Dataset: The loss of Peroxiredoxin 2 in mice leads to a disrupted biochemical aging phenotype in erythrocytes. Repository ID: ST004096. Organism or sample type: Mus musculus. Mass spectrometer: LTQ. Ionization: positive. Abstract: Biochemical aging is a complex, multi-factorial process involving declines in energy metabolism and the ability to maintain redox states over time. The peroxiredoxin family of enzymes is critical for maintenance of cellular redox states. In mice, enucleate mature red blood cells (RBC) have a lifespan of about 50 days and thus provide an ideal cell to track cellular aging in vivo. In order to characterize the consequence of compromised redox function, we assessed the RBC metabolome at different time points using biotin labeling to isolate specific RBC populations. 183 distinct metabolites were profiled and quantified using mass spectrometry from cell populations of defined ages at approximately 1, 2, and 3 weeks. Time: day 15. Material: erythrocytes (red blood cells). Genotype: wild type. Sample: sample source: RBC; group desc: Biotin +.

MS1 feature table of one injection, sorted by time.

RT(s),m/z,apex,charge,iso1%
365,371.3,9.1e3,-,-
365,878.5,8.7e3,-,-
365,390.4,6.0e4,-,-
365,852.2,2.7e4,-,-
365,775.6,2.5e4,-,-
365,870.4,2.3e4,-,-
365,691.5,2.0e4,-,-
365,647.9,1.9e4,-,-
365,422.1,1.7e4,-,-
365,380.2,1.0e4,-,-
365,523.1,9.9e3,-,-
365,289.1,9.1e3,-,-
366,832.8,4.6e4,-,-
366,730.3,2.1e4,-,-
366,652.2,1.8e4,-,-
366,672.3,1.5e4,-,-
366,250.2,1.5e4,-,-
366,405.6,1.4e4,-,-
366,282.3,1.3e4,-,-
366,708.1,1.2e4,-,-
366,319.1,1.2e4,-,-
366,749.4,9.7e3,-,-
366,567.5,9.0e3,-,-
366,697.3,8.7e3,-,-
366,431.3,3.8e4,-,-
366,468.0,3.7e4,-,-
366,843.6,3.6e4,-,-
366,844.2,3.2e4,1,57
366,436.0,2.9e4,-,-
366,839.2,2.7e4,1,77
366,817.7,2.6e4,-,-
366,725.5,2.5e4,-,-
366,216.3,1.7e4,-,-
366,791.9,1.7e4,-,-
366,663.4,1.4e4,-,-
366,496.4,1.1e4,-,-
366,679.4,9.5e3,-,-
366,357.3,9.0e3,-,-
366,552.5,7.5e3,-,-
366,811.5,6.9e4,-,-
366,894.4,3.1e4,-,-
366,703.6,2.9e4,-,-
366,328.1,2.8e4,-,-
366,847.6,2.5e4,1,84
366,406.7,2.3e4,-,-
366,538.2,2.2e4,-,-
366,630.2,2.1e4,-,-
366,510.4,2.0e4,-,-
366,336.2,2.0e4,-,-
366,520.5,1.8e4,-,-
366,258.2,1.8e4,-,-
366,572.4,1.8e4,-,-
366,903.7,1.7e4,-,-
366,322.0,1.6e4,-,-
366,305.9,1.5e4,-,-
366,485.3,1.5e4,-,-
366,370.1,1.5e4,-,-
366,252.2,1.3e4,-,-
366,292.1,1.2e4,-,-
366,544.4,1.1e4,-,-
366,863.4,9.6e3,-,-
366,348.2,9.6e3,-,-
366,643.8,9.2e3,-,-
366,473.7,8.8e3,-,-
367,752.3,3.8e4,1,47
367,826.9,2.9e4,-,-
367,681.6,2.9e4,-,-
367,851.4,2.7e4,-,-
367,337.0,2.6e4,-,-
367,456.1,2.5e4,-,-
367,770.5,2.4e4,-,-
367,490.3,2.4e4,-,-
367,720.9,2.3e4,-,-
367,731.5,2.3e4,-,-
367,701.5,2.2e4,-,-
367,822.3,2.1e4,-,-
367,858.5,2.0e4,-,-
367,381.4,1.9e4,-,-
367,984.2,1.9e4,-,-
367,859.5,1.8e4,-,-
367,772.6,1.8e4,-,-
367,889.3,1.8e4,-,-
367,883.2,1.8e4,-,-
367,652.5,1.7e4,-,-
367,778.4,1.6e4,-,-
367,871.8,1.6e4,1,77
367,373.3,1.6e4,-,-
367,497.3,1.4e4,-,-
367,143.1,1.3e4,-,-
367,874.0,1.3e4,-,-
367,695.6,1.2e4,-,-
367,158.2,1.1e4,-,-
367,328.7,6.7e4,-,-
367,330.7,6.5e4,1,33
367,326.7,6.0e4,-,-
367,646.7,4.9e4,-,-
367,774.3,3.8e4,1,61
367,896.4,3.1e4,-,-
367,682.2,2.7e4,-,-
367,898.5,2.4e4,1,84
367,464.0,1.9e4,-,-
367,693.3,1.9e4,-,-
367,320.1,1.8e4,-,-
367,913.4,1.6e4,-,-
367,226.9,1.6e4,-,-
367,537.5,1.6e4,-,-
367,341.3,1.5e4,-,-
367,321.1,1.5e4,-,-
367,372.2,1.5e4,-,-
367,343.4,1.3e4,-,-
367,237.1,1.3e4,-,-
367,264.1,1.1e4,-,-
367,622.0,1.1e4,-,-
368,659.5,3.7e4,-,-
368,680.9,2.4e4,-,-
368,771.5,2.1e4,-,-
368,770.2,2.0e4,-,-
368,266.1,1.7e4,-,-
368,315.2,1.4e4,-,-
368,886.0,1.2e4,-,-
368,154.4,1.2e4,-,-
368,907.7,1.1e4,-,-
368,156.2,8.0e3,-,-
368,428.2,6.7e4,-,-
368,660.3,2.7e4,-,-
368,546.2,2.5e4,-,-
368,733.4,2.3e4,1,57
368,317.3,2.0e4,-,-
368,340.4,1.9e4,-,-
368,509.2,1.8e4,-,-
368,608.2,1.8e4,-,-
368,717.4,1.6e4,-,-
368,645.5,1.5e4,-,-
369,637.6,5.3e4,-,-
369,776.4,4.3e4,-,-
369,897.6,2.9e4,-,-
369,368.4,2.5e4,-,-
369,855.8,2.5e4,-,-
369,319.4,2.5e4,-,-
369,821.6,2.4e4,-,-
369,895.6,2.3e4,-,-
369,887.2,2.0e4,-,-
369,352.3,1.8e4,-,-
369,861.4,1.8e4,-,-
369,722.6,1.7e4,-,-
369,388.3,1.7e4,-,-
369,263.1,1.1e4,-,-
369,466.1,1.0e4,-,-
369,536.1,1.0e4,-,-
369,358.3,8.2e3,-,-
369,483.0,5.9e4,-,-
369,615.6,5.4e4,1,59
369,803.8,5.3e4,-,-
369,329.8,5.3e4,-,-
369,332.9,3.4e4,-,-
369,414.3,3.0e4,-,-
369,346.1,2.0e4,1,34
369,585.4,1.3e4,-,-
369,159.2,1.1e4,-,-
369,601.5,1.1e4,-,-
369,577.4,9.8e3,-,-
369,911.3,7.9e3,-,-
369,820.1,6.0e4,-,-
369,593.4,5.6e4,1,52
369,382.3,3.2e4,-,-
369,191.1,2.8e4,-,-
369,507.2,2.8e4,-,-
369,103.2,2.8e4,-,-
369,649.9,2.5e4,-,-
369,495.8,2.4e4,-,-
369,524.9,2.2e4,-,-
369,649.0,2.1e4,-,-
369,491.6,2.0e4,-,-
369,238.1,1.9e4,-,-
369,545.9,1.8e4,-,-
369,902.5,1.8e4,-,-
369,610.1,1.7e4,-,-
369,333.8,1.7e4,-,-
369,311.1,1.5e4,-,-
369,374.2,1.3e4,-,-
369,116.2,8.5e3,-,-
370,312.4,7.0e4,-,-
370,404.4,4.5e4,-,-
370,313.4,3.9e4,-,-
370,467.0,2.8e4,-,-
370,314.5,2.6e4,-,-
370,489.3,2.4e4,-,-
370,504.3,2.2e4,-,-
370,723.0,2.1e4,-,-
370,443.3,2.0e4,-,-
370,664.0,1.9e4,-,-
370,900.5,1.8e4,-,-
370,909.5,1.8e4,-,-
370,558.2,1.7e4,-,-
370,644.3,1.6e4,-,-
370,721.9,1.6e4,-,-
370,357.4,1.2e4,-,-
370,233.0,1.2e4,-,-
370,727.0,8.8e3,-,-
370,413.9,5.1e4,-,-
